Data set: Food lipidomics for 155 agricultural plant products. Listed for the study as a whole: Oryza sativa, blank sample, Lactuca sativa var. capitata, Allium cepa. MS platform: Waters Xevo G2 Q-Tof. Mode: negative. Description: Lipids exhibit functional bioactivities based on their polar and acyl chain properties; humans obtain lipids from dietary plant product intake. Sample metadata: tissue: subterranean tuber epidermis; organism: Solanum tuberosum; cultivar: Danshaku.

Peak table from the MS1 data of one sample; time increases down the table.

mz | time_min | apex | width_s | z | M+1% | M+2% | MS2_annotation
832.603 | 4.64 | 1.2e3 | 7 | - | - | - |
697.480 | 4.68 | 7.6e2 | 7 | - | - | - |
830.594 | 4.68 | 7.4e3 | 10 | 1 | 58 | - | PC 36:2, C44H84NO8P [M+HCOO]-
581.527 | 4.68 | 4.8e3 | 3 | - | - | - |
598.516 | 4.68 | 2.1e3 | 3 | - | - | - |
367.360 | 4.68 | 1.3e3 | 4 | 1 | 31 | - |
847.581 | 4.69 | 9.4e2 | 5 | - | - | - |
571.500 | 4.69 | 8.2e2 | 3 | 1 | 30 | 40 |
815.567 | 4.69 | 5.9e2 | 6 | - | - | - |
599.527 | 4.70 | 7.0e2 | 1 | - | - | - |
599.476 | 4.72 | 9.8e2 | 3 | - | - | - |
802.555 | 4.72 | 9.3e2 | 4 | - | - | - |
820.568 | 4.73 | 1.1e3 | 4 | - | - | - |
804.579 | 4.73 | 8.3e2 | 2 | - | - | - |
802.564 | 4.74 | 7.8e2 | 5 | - | - | - |
672.473 | 4.74 | 1.1e3 | 5 | - | - | - |
829.577 | 4.75 | 7.7e2 | 2 | - | - | - |
696.465 | 4.76 | 7.0e2 | 3 | - | - | - |
501.396 | 4.77 | 6.8e3 | 4 | 1 | 34 | 7 |
769.560 | 4.78 | 9.7e2 | 6 | - | - | - |
770.579 | 4.79 | 6.6e2 | 2 | - | - | - |
322.721 | 4.81 | 6.0e2 | 3 | - | - | - |
827.596 | 4.81 | 7.5e2 | 1 | - | - | - |
671.467 | 4.81 | 1.8e3 | 11 | - | - | - |
850.625 | 4.81 | 7.7e2 | 1 | 1 | 43 | - |
768.557 | 4.82 | 2.2e3 | 4 | - | - | - |
828.579 | 4.82 | 1.1e3 | 11 | - | - | - |
670.460 | 4.82 | 6.8e2 | 3 | - | - | - |
860.647 | 4.82 | 6.6e2 | 4 | 1 | 49 | - |
763.520 | 4.83 | 6.9e2 | 5 | - | - | - |
829.579 | 4.84 | 6.6e2 | 6 | - | - | - |
669.453 | 4.85 | 9.5e2 | 14 | - | - | - |
696.474 | 4.85 | 7.5e2 | 8 | 1 | 67 | 32 |
693.447 | 4.86 | 8.7e2 | 2 | - | - | - |
691.448 | 4.86 | 5.6e2 | 3 | - | - | - |
180.840 | 4.88 | 1.1e3 | 9 | - | - | - |
1017.673 | 4.88 | 8.3e2 | 3 | - | - | - |
109.039 | 4.89 | 6.5e2 | 4 | - | - | - |
657.463 | 4.91 | 6.6e2 | 3 | - | - | - |
672.477 | 4.91 | 5.6e2 | 2 | - | - | - |
619.495 | 4.91 | 4.1e3 | 4 | - | - | - |
656.473 | 4.92 | 5.9e2 | 2 | - | - | - |
682.487 | 4.92 | 8.1e2 | 5 | - | - | - |
856.616 | 4.92 | 6.2e2 | 5 | 1 | 58 | - |
620.499 | 4.93 | 2.1e3 | 4 | 1 | 25 | - |
695.468 | 4.93 | 1.8e3 | 20 | 1 | 55 | - |
655.471 | 4.93 | 1.2e3 | 5 | 1 | 40 | - |
854.590 | 4.94 | 8.6e2 | 4 | - | - | - |
501.401 | 4.94 | 5.7e2 | 2 | - | - | - |
693.454 | 4.95 | 1.0e3 | 7 | - | - | - |
672.471 | 4.95 | 8.6e2 | 3 | - | - | - |
178.844 | 4.95 | 1.9e3 | 7 | - | - | - |
830.590 | 4.95 | 9.8e2 | 2 | - | - | - |
832.604 | 4.95 | 6.5e2 | 4 | - | - | - |
109.040 | 4.96 | 6.3e2 | 4 | - | - | - |
844.605 | 4.96 | 6.2e2 | 3 | - | - | - |
854.597 | 4.96 | 8.6e2 | 5 | - | - | - |
842.595 | 4.97 | 1.9e3 | 8 | 1 | 54 | - |
842.605 | 4.98 | 1.7e3 | 4 | - | - | - |
180.840 | 4.98 | 9.2e2 | 11 | - | - | - |
620.487 | 4.98 | 8.4e2 | 1 | - | - | - |
543.499 | 4.98 | 2.9e3 | 5 | 1 | 16 | - |
588.502 | 4.99 | 1.8e3 | 4 | 1 | 47 | 13 |
542.495 | 5.00 | 7.1e3 | 4 | - | - | - |
101.934 | 5.00 | 6.1e2 | 3 | - | - | - |
515.412 | 5.04 | 1.0e4 | 5 | 1 | 47 | 9 |
671.471 | 5.04 | 1.3e3 | 3 | - | - | - |
481.427 | 5.06 | 2.4e3 | 4 | 1 | 46 | - |
770.571 | 5.07 | 5.2e3 | 5 | - | - | - |
695.464 | 5.07 | 1.5e3 | 3 | - | - | - |
771.576 | 5.08 | 2.6e3 | 5 | 1 | 28 | - |
671.466 | 5.09 | 1.7e3 | 4 | - | - | - |
695.470 | 5.13 | 1.3e3 | 3 | - | - | - |
627.551 | 5.14 | 8.0e2 | 4 | - | - | - |
617.479 | 5.15 | 1.8e3 | 4 | - | - | - |
693.452 | 5.15 | 1.2e3 | 5 | 1 | 54 | - |
626.549 | 5.15 | 2.3e3 | 3 | - | - | - |
672.465 | 5.15 | 7.8e2 | 6 | - | - | - |
599.532 | 5.15 | 7.3e2 | 3 | - | - | - |
723.530 | 5.15 | 5.8e2 | 2 | - | - | - |
609.559 | 5.16 | 3.3e3 | 4 | 1 | 45 | 13 |
868.609 | 5.16 | 9.4e2 | 7 | 1 | 54 | - |
858.620 | 5.16 | 1.1e3 | 6 | 1 | 58 | - |
618.484 | 5.16 | 7.0e2 | 5 | - | - | - |
158.976 | 5.18 | 1.0e3 | 15 | - | - | - |
669.453 | 5.18 | 7.3e2 | 5 | - | - | - |
176.844 | 5.19 | 1.2e3 | 29 | - | - | - |
672.475 | 5.19 | 7.2e2 | 6 | - | - | - |
515.411 | 5.20 | 1.3e3 | 5 | 1 | 34 | - |
688.577 | 5.20 | 9.2e2 | 2 | - | - | - |
670.472 | 5.20 | 6.1e2 | 1 | - | - | - |
698.596 | 5.21 | 1.3e3 | 4 | 1 | 26 | - |
395.388 | 5.21 | 1.2e3 | 4 | - | - | - |
176.846 | 5.21 | 1.0e3 | 1 | - | - | - |
695.465 | 5.22 | 2.0e3 | 9 | - | - | - |
856.616 | 5.22 | 1.9e3 | 7 | - | - | - |
688.565 | 5.22 | 8.7e2 | 5 | - | - | - |
842.591 | 5.22 | 7.6e2 | 1 | - | - | - |
998.725 | 5.23 | 1.1e3 | 3 | - | - | - |
857.621 | 5.23 | 1.0e3 | 3 | - | - | - |
857.608 | 5.24 | 1.2e3 | 6 | - | - | - |
556.512 | 5.25 | 3.2e3 | 4 | 1 | 41 | 13 |
602.518 | 5.25 | 1.3e3 | 3 | 1 | 39 | - |
672.470 | 5.25 | 6.4e2 | 4 | 1 | 28 | - |
530.435 | 5.26 | 9.0e2 | 1 | - | - | - |
796.587 | 5.26 | 2.0e3 | 5 | - | - | - |
858.626 | 5.27 | 8.0e2 | 4 | - | - | - |
1002.658 | 5.27 | 9.1e2 | 4 | - | - | - |
878.649 | 5.28 | 3.2e3 | 4 | 1 | 50 | - |
602.517 | 5.28 | 6.3e2 | 1 | - | - | - |
888.680 | 5.28 | 3.6e3 | 5 | 1 | 56 | 19 |
1000.712 | 5.28 | 5.8e2 | 3 | - | - | - |
905.667 | 5.28 | 2.6e3 | 4 | 1 | 36 | 17 |
797.594 | 5.28 | 7.4e2 | 5 | - | - | - |
1003.656 | 5.28 | 7.2e2 | 3 | 1 | 39 | - |
842.671 | 5.29 | 1.6e3 | 3 | - | - | - |
671.461 | 5.29 | 1.0e3 | 2 | - | - | - |
529.425 | 5.30 | 6.6e3 | 4 | 1 | 35 | - |
906.669 | 5.30 | 1.2e3 | 5 | 1 | 36 | - |
670.449 | 5.30 | 5.8e2 | 2 | - | - | - |
529.429 | 5.31 | 6.2e3 | 5 | 1 | 38 | - |
784.587 | 5.31 | 1.1e3 | 6 | - | - | - |
1045.707 | 5.32 | 1.0e3 | 4 | - | - | - |
669.445 | 5.33 | 6.3e2 | 3 | - | - | - |
176.843 | 5.34 | 1.6e3 | 4 | - | - | - |
693.449 | 5.34 | 6.9e2 | 5 | - | - | - |
785.580 | 5.34 | 1.0e3 | 2 | - | - | - |
856.606 | 5.35 | 9.9e2 | 5 | - | - | - |
695.471 | 5.35 | 1.1e3 | 4 | - | - | - |
896.624 | 5.36 | 9.2e2 | 5 | 1 | 71 | - |
879.636 | 5.36 | 6.6e3 | 5 | 1 | 56 | 21 |
695.465 | 5.36 | 1.4e3 | 3 | - | - | - |
869.610 | 5.37 | 1.6e3 | 5 | - | - | - |
109.040 | 5.37 | 7.3e2 | 9 | - | - | - |
870.621 | 5.39 | 1.7e3 | 4 | - | - | - |
100.934 | 5.39 | 1.3e3 | 7 | - | - | - |
158.976 | 5.40 | 1.2e3 | 20 | - | - | - |
631.497 | 5.40 | 6.1e2 | 4 | - | - | - |
648.530 | 5.41 | 1.1e3 | 4 | - | - | - |
871.615 | 5.41 | 1.2e3 | 4 | - | - | - |
862.640 | 5.41 | 6.6e2 | 4 | 1 | 28 | - |
647.528 | 5.42 | 2.1e3 | 5 | - | - | - |
710.515 | 5.42 | 5.7e2 | 3 | - | - | - |
683.501 | 5.43 | 6.1e2 | 4 | - | - | - |
712.612 | 5.43 | 6.1e2 | 2 | - | - | - |
180.840 | 5.43 | 1.1e3 | 9 | - | - | - |
861.642 | 5.43 | 6.8e2 | 3 | - | - | - |
666.604 | 5.43 | 7.8e2 | 3 | - | - | - |
829.622 | 5.44 | 7.6e2 | 4 | 1 | 67 | - |
671.467 | 5.44 | 1.3e3 | 12 | 1 | 34 | - |
887.658 | 5.44 | 1.0e3 | 4 | 1 | 70 | - |
870.642 | 5.45 | 3.2e3 | 3 | - | - | - |
693.445 | 5.45 | 7.3e2 | 6 | 1 | 52 | - |
729.597 | 5.45 | 1.0e3 | 3 | - | - | - |
860.634 | 5.46 | 1.0e3 | 5 | - | - | - |
529.432 | 5.46 | 7.5e2 | 5 | - | - | - |
872.635 | 5.46 | 8.3e2 | 5 | - | - | - |
695.465 | 5.46 | 8.7e2 | 6 | - | - | - |
974.724 | 5.47 | 7.1e2 | 4 | - | - | - |
616.533 | 5.49 | 3.9e3 | 5 | 1 | 45 | 10 |
180.842 | 5.49 | 7.2e2 | 3 | - | - | - |
1049.746 | 5.49 | 7.1e2 | 3 | - | - | - |
570.527 | 5.50 | 1.2e4 | 5 | 1 | 44 | - |
810.607 | 5.50 | 1.8e3 | 5 | - | - | - |
1000.733 | 5.50 | 1.4e3 | 4 | 1 | 55 | - |
606.504 | 5.50 | 8.2e2 | 6 | - | - | - |
1000.745 | 5.51 | 8.3e2 | 6 | 1 | 93 | 24 |
919.690 | 5.51 | 6.8e2 | 3 | - | - | - |
892.674 | 5.52 | 8.3e2 | 4 | - | - | - |
572.540 | 5.53 | 8.5e2 | 3 | - | - | - |
856.690 | 5.54 | 8.5e2 | 2 | - | - | - |
395.391 | 5.54 | 1.4e3 | 6 | 1 | 38 | - |
798.604 | 5.55 | 3.9e3 | 6 | 1 | 54 | 15 |
879.641 | 5.55 | 1.4e3 | 4 | - | - | - |
543.444 | 5.55 | 6.3e3 | 4 | 1 | 40 | 11 |
509.461 | 5.57 | 1.6e3 | 4 | 1 | 31 | - |
811.607 | 5.57 | 8.7e2 | 7 | - | - | - |
880.642 | 5.57 | 7.7e2 | 4 | - | - | - |
672.471 | 5.58 | 7.0e2 | 3 | - | - | - |
696.461 | 5.58 | 6.4e2 | 3 | - | - | - |
176.843 | 5.58 | 1.1e3 | 8 | - | - | - |
695.469 | 5.60 | 9.6e2 | 18 | - | - | - |
180.841 | 5.60 | 7.5e2 | 4 | - | - | - |
697.478 | 5.60 | 5.7e2 | 4 | - | - | - |
693.451 | 5.61 | 9.7e2 | 6 | - | - | - |
870.628 | 5.61 | 7.5e2 | 2 | - | - | - |
509.455 | 5.61 | 7.2e2 | 1 | - | - | - |
872.631 | 5.63 | 1.5e3 | 7 | - | - | - |
637.592 | 5.63 | 2.0e3 | 4 | 1 | 52 | - |
871.624 | 5.65 | 2.7e3 | 7 | - | - | - |
873.628 | 5.65 | 1.7e3 | 6 | 1 | 49 | 14 |
645.514 | 5.65 | 1.2e3 | 4 | 1 | 32 | 19 |
855.633 | 5.65 | 7.6e2 | 5 | - | - | - |
856.638 | 5.65 | 6.9e2 | 6 | - | - | - |
881.654 | 5.66 | 1.2e4 | 6 | 1 | 71 | 25 |
898.640 | 5.68 | 1.3e3 | 8 | 1 | 72 | - |
726.628 | 5.69 | 3.8e3 | 4 | 1 | 56 | 10 |
680.619 | 5.69 | 2.1e3 | 4 | 1 | 71 | 23 |
841.606 | 5.69 | 8.0e2 | 4 | 1 | 62 | - |
743.617 | 5.70 | 2.7e3 | 6 | 1 | 42 | - |
716.597 | 5.70 | 1.8e3 | 5 | 1 | 65 | 51 |
765.640 | 5.70 | 5.8e2 | 4 | - | - | - |
840.605 | 5.72 | 9.5e2 | 6 | - | - | - |
843.646 | 5.72 | 6.3e2 | 3 | - | - | - |
870.625 | 5.74 | 9.9e2 | 3 | - | - | - |
718.589 | 5.74 | 5.8e2 | 2 | - | - | - |
824.621 | 5.75 | 1.6e3 | 6 | - | - | - |
1051.750 | 5.75 | 2.0e3 | 5 | 1 | 77 | 33 |
423.422 | 5.76 | 4.2e3 | 3 | 1 | 28 | - |
916.712 | 5.77 | 1.3e3 | 3 | 1 | 53 | - |
825.614 | 5.77 | 8.3e2 | 2 | - | - | - |
906.681 | 5.77 | 7.8e2 | 4 | - | - | - |
933.701 | 5.77 | 7.3e2 | 4 | - | - | - |
669.452 | 5.77 | 6.0e2 | 2 | - | - | - |
1073.736 | 5.78 | 9.9e2 | 3 | 1 | 68 | 23 |
825.626 | 5.78 | 6.5e2 | 3 | - | - | - |
109.041 | 5.78 | 6.1e2 | 4 | - | - | - |
812.620 | 5.79 | 3.8e3 | 5 | 1 | 47 | 23 |
886.657 | 5.79 | 7.5e2 | 5 | - | - | - |
180.840 | 5.81 | 9.2e2 | 8 | - | - | - |
871.637 | 5.82 | 1.2e3 | 4 | - | - | - |
557.460 | 5.83 | 2.3e4 | 5 | 1 | 41 | 9 | C36H61O4-
881.654 | 5.83 | 2.7e3 | 6 | 1 | 74 | 20 |
693.460 | 5.83 | 6.9e2 | 4 | - | - | - |
831.638 | 5.86 | 1.1e3 | 6 | 1 | 64 | - |
860.651 | 5.86 | 9.0e2 | 6 | - | - | - |
847.625 | 5.87 | 3.0e3 | 6 | 1 | 64 | 44 |
857.654 | 5.89 | 2.3e4 | 6 | 1 | 54 | 19 |
874.644 | 5.89 | 1.6e3 | 10 | 1 | 59 | - |
728.636 | 5.89 | 6.0e2 | 6 | - | - | - |
895.661 | 5.90 | 1.5e3 | 7 | 1 | 52 | - |
527.448 | 5.91 | 1.1e3 | 5 | - | - | - |
896.677 | 5.91 | 8.4e2 | 6 | 1 | 61 | - |
871.674 | 5.92 | 6.0e2 | 4 | - | - | - |
730.605 | 5.93 | 7.0e2 | 5 | - | - | - |
710.633 | 5.94 | 1.2e3 | 5 | 1 | 70 | - |
158.977 | 5.94 | 5.7e2 | 5 | - | - | - |
740.643 | 5.95 | 8.5e2 | 4 | 1 | 74 | - |
1027.746 | 5.97 | 1.7e3 | 3 | 1 | 77 | - |
883.670 | 5.98 | 7.7e3 | 5 | 1 | 60 | 19 |
873.643 | 5.98 | 1.8e3 | 5 | - | - | - |
900.661 | 5.99 | 1.1e3 | 6 | - | - | - |
557.461 | 5.99 | 2.5e3 | 6 | 1 | 39 | - |
695.461 | 6.00 | 7.3e2 | 4 | - | - | - |
845.655 | 6.00 | 6.0e2 | 9 | 1 | 81 | - |
900.676 | 6.01 | 8.3e2 | 2 | - | - | - |
1053.762 | 6.02 | 3.0e3 | 4 | 1 | 63 | - |
826.635 | 6.02 | 3.7e3 | 7 | - | - | - |
176.844 | 6.02 | 1.1e3 | 12 | - | - | - |
857.653 | 6.05 | 8.9e3 | 6 | 1 | 58 | - |
437.438 | 6.05 | 2.1e3 | 5 | - | - | - |
827.638 | 6.05 | 1.8e3 | 7 | - | - | - |
875.650 | 6.05 | 1.2e3 | 14 | - | - | - |
438.435 | 6.05 | 5.8e2 | 5 | - | - | - |
423.422 | 6.07 | 8.1e3 | 5 | 1 | 39 | - |
847.621 | 6.07 | 2.9e3 | 5 | 1 | 40 | - |
571.475 | 6.09 | 4.7e3 | 6 | 1 | 42 | 13 |
695.467 | 6.09 | 1.1e3 | 7 | - | - | - |
885.684 | 6.11 | 6.8e2 | 5 | 1 | 80 | - |
158.975 | 6.12 | 9.6e2 | 26 | - | - | - |
712.642 | 6.12 | 7.3e2 | 3 | - | - | - |
872.667 | 6.13 | 2.2e3 | 5 | 1 | 32 | - |
693.449 | 6.13 | 7.5e2 | 7 | - | - | - |
109.039 | 6.17 | 5.8e2 | 6 | - | - | - |
859.669 | 6.18 | 1.8e4 | 5 | 1 | 60 | 22 |
849.639 | 6.18 | 3.0e3 | 7 | 1 | 43 | - |
851.648 | 6.18 | 1.4e3 | 4 | 1 | 64 | - |
876.656 | 6.18 | 1.4e3 | 7 | 1 | 47 | 35 |
708.654 | 6.19 | 8.5e2 | 5 | - | - | - |
754.652 | 6.19 | 8.2e2 | 6 | - | - | - |
724.650 | 6.19 | 6.4e2 | 3 | 1 | 54 | - |
754.662 | 6.19 | 1.2e3 | 5 | - | - | - |
744.627 | 6.19 | 8.3e2 | 3 | 1 | 29 | 39 |
771.642 | 6.20 | 7.8e2 | 5 | - | - | - |
299.202 | 6.20 | 6.9e2 | 6 | - | - | - |
851.637 | 6.21 | 1.2e3 | 7 | - | - | - |
1030.767 | 6.24 | 2.3e3 | 5 | 1 | 39 | 15 |
1029.762 | 6.26 | 3.3e3 | 5 | - | - | - |
695.463 | 6.27 | 9.2e2 | 9 | - | - | - |
1441.924 | 6.27 | 8.6e2 | 3 | - | - | - |
571.475 | 6.28 | 8.7e2 | 3 | - | - | - |
109.040 | 6.29 | 9.1e2 | 5 | - | - | - |
840.651 | 6.29 | 1.6e3 | 4 | 1 | 47 | - |
693.448 | 6.29 | 5.7e2 | 8 | - | - | - |
671.467 | 6.30 | 9.7e2 | 13 | - | - | - |
180.841 | 6.30 | 7.9e2 | 9 | - | - | - |
451.452 | 6.33 | 6.7e3 | 5 | 1 | 38 | 4 |
438.440 | 6.33 | 6.8e2 | 3 | - | - | - |
585.490 | 6.35 | 6.7e4 | 6 | 1 | 47 | 10 |
885.684 | 6.35 | 5.8e3 | 6 | 1 | 60 | - |
902.665 | 6.35 | 6.5e2 | 5 | 1 | 70 | - |
875.661 | 6.36 | 2.2e3 | 4 | 1 | 48 | 61 |
748.330 | 6.36 | 7.9e2 | 6 | 1 | 67 | - |
1005.765 | 6.42 | 8.8e2 | 5 | 1 | 70 | - |
555.481 | 6.43 | 2.9e3 | 5 | 1 | 45 | 10 |
873.686 | 6.43 | 8.3e2 | 5 | - | - | - |
695.472 | 6.45 | 8.2e2 | 6 | 1 | 38 | - |
158.973 | 6.46 | 6.1e2 | 2 | - | - | - |
671.462 | 6.47 | 1.0e3 | 4 | 1 | 38 | - |
874.690 | 6.47 | 5.8e2 | 7 | - | - | - |
1444.948 | 6.49 | 7.0e2 | 2 | - | - | - |
100.933 | 6.50 | 1.3e3 | 12 | - | - | - |
885.685 | 6.51 | 2.5e3 | 6 | 1 | 62 | - |
1444.929 | 6.51 | 1.2e3 | 3 | 1 | 46 | 17 |
875.659 | 6.51 | 9.5e2 | 4 | - | - | - |
671.473 | 6.51 | 7.5e2 | 3 | - | - | - |
1443.937 | 6.52 | 1.1e3 | 5 | 1 | 72 | 49 |
585.490 | 6.53 | 1.1e4 | 5 | 1 | 44 | 9 |
178.842 | 6.58 | 1.7e3 | 18 | - | - | - |
452.458 | 6.58 | 1.5e3 | 6 | - | - | - |
451.453 | 6.59 | 4.1e3 | 6 | - | - | - |
899.704 | 6.59 | 9.0e2 | 4 | - | - | - |
900.707 | 6.61 | 1.1e3 | 3 | - | - | - |
695.470 | 6.61 | 8.8e2 | 7 | - | - | - |
1444.951 | 6.61 | 7.1e2 | 2 | - | - | - |
599.504 | 6.62 | 6.6e3 | 5 | 1 | 49 | 19 |
158.976 | 6.62 | 7.6e2 | 16 | - | - | - |
1057.785 | 6.63 | 1.1e3 | 6 | 1 | 76 | 52 |
878.670 | 6.63 | 1.0e3 | 4 | - | - | - |
887.696 | 6.64 | 6.5e3 | 5 | - | - | - |
905.690 | 6.64 | 6.5e2 | 2 | - | - | - |
695.460 | 6.65 | 6.4e2 | 4 | - | - | - |
671.464 | 6.65 | 8.4e2 | 8 | - | - | - |
879.672 | 6.66 | 1.0e3 | 5 | 1 | 49 | - |
888.698 | 6.66 | 3.8e3 | 5 | 1 | 34 | - |
877.673 | 6.66 | 1.5e3 | 4 | - | - | - |
299.203 | 6.66 | 6.4e2 | 7 | - | - | - |
905.679 | 6.67 | 6.4e2 | 3 | - | - | - |
877.663 | 6.67 | 1.4e3 | 5 | - | - | - |
176.843 | 6.67 | 1.2e3 | 7 | - | - | - |
100.934 | 6.67 | 1.0e3 | 5 | - | - | - |
180.839 | 6.69 | 1.0e3 | 22 | - | - | - |
695.469 | 6.72 | 7.6e2 | 3 | - | - | - |
109.041 | 6.73 | 6.7e2 | 3 | - | - | - |
671.470 | 6.74 | 8.1e2 | 2 | - | - | - |
1445.943 | 6.76 | 1.2e3 | 7 | 1 | 77 | - |
671.458 | 6.77 | 7.2e2 | 3 | - | - | - |
1446.959 | 6.79 | 1.0e3 | 2 | - | - | - |
158.974 | 6.79 | 9.9e2 | 5 | - | - | - |
695.464 | 6.79 | 6.5e2 | 8 | - | - | - |
599.502 | 6.80 | 1.1e3 | 4 | - | - | - |
299.199 | 6.81 | 5.8e2 | 1 | - | - | - |
914.712 | 6.82 | 2.9e3 | 4 | 1 | 22 | - |
915.709 | 6.82 | 8.1e2 | 3 | - | - | - |
913.711 | 6.83 | 3.3e3 | 4 | - | - | - |
299.202 | 6.84 | 7.8e2 | 2 | - | - | - |
158.977 | 6.85 | 9.3e2 | 5 | - | - | - |
109.041 | 6.86 | 6.1e2 | 1 | - | - | - |
613.518 | 6.87 | 3.8e3 | 5 | - | - | - |
671.467 | 6.88 | 8.4e2 | 1 | - | - | - |
614.526 | 6.89 | 1.4e3 | 4 | - | - | - |
669.454 | 6.90 | 7.6e2 | 2 | - | - | - |
100.934 | 6.92 | 1.1e3 | 3 | - | - | - |
671.463 | 6.92 | 8.3e2 | 3 | - | - | - |
695.470 | 6.93 | 6.6e2 | 8 | - | - | - |
178.842 | 6.97 | 1.8e3 | 43 | - | - | - |
180.841 | 6.97 | 1.0e3 | 5 | - | - | - |
1448.971 | 6.98 | 9.6e2 | 5 | - | - | - |
914.719 | 6.99 | 6.4e2 | 4 | - | - | - |
1447.957 | 7.00 | 8.8e2 | 3 | - | - | - |
614.521 | 7.04 | 5.7e2 | 1 | - | - | - |
613.516 | 7.05 | 9.9e2 | 2 | - | - | - |
180.838 | 7.07 | 8.1e2 | 5 | - | - | - |
671.466 | 7.07 | 1.0e3 | 6 | - | - | - |
613.526 | 7.09 | 7.0e2 | 1 | - | - | - |
916.731 | 7.10 | 1.4e3 | 5 | - | - | - |
915.727 | 7.11 | 2.3e3 | 4 | - | - | - |
180.841 | 7.12 | 7.9e2 | 7 | - | - | - |
695.468 | 7.13 | 8.1e2 | 6 | - | - | - |
176.842 | 7.13 | 1.0e3 | 4 | - | - | - |
915.734 | 7.14 | 1.4e3 | 2 | - | - | - |
671.472 | 7.15 | 6.3e2 | 2 | - | - | - |
299.207 | 7.19 | 5.8e2 | 3 | - | - | - |
671.465 | 7.23 | 8.3e2 | 6 | - | - | - |
180.839 | 7.24 | 8.7e2 | 4 | - | - | - |
931.725 | 7.29 | 7.0e2 | 3 | 1 | 62 | - |
941.747 | 7.29 | 2.3e3 | 5 | - | - | - |
671.460 | 7.30 | 7.1e2 | 3 | - | - | - |
933.715 | 7.30 | 6.3e2 | 3 | - | - | - |
942.748 | 7.31 | 1.8e3 | 4 | 1 | 44 | - |
197.805 | 7.31 | 6.8e2 | 1 | - | - | - |
178.841 | 7.43 | 1.8e3 | 12 | - | - | - |
941.744 | 7.44 | 6.9e2 | 4 | - | - | - |
100.932 | 7.46 | 7.6e2 | 6 | - | - | - |
180.840 | 7.49 | 9.8e2 | 22 | - | - | - |
158.975 | 7.50 | 8.5e2 | 2 | - | - | - |
956.762 | 7.51 | 1.5e3 | 4 | 1 | 36 | - |
955.762 | 7.52 | 1.7e3 | 6 | - | - | - |
943.759 | 7.53 | 1.3e3 | 5 | 1 | 73 | - |
945.740 | 7.53 | 7.6e2 | 2 | 1 | 62 | - |
109.040 | 7.55 | 6.4e2 | 5 | - | - | - |
158.975 | 7.55 | 9.4e2 | 3 | - | - | - |
299.205 | 7.57 | 5.8e2 | 3 | - | - | - |
671.465 | 7.60 | 7.4e2 | 3 | - | - | - |
100.934 | 7.61 | 1.1e3 | 4 | - | - | - |
176.843 | 7.65 | 1.2e3 | 12 | - | - | - |
158.975 | 7.67 | 8.3e2 | 7 | - | - | - |
955.759 | 7.67 | 6.8e2 | 2 | - | - | - |
695.469 | 7.67 | 6.1e2 | 7 | - | - | - |
100.932 | 7.71 | 8.9e2 | 2 | - | - | - |
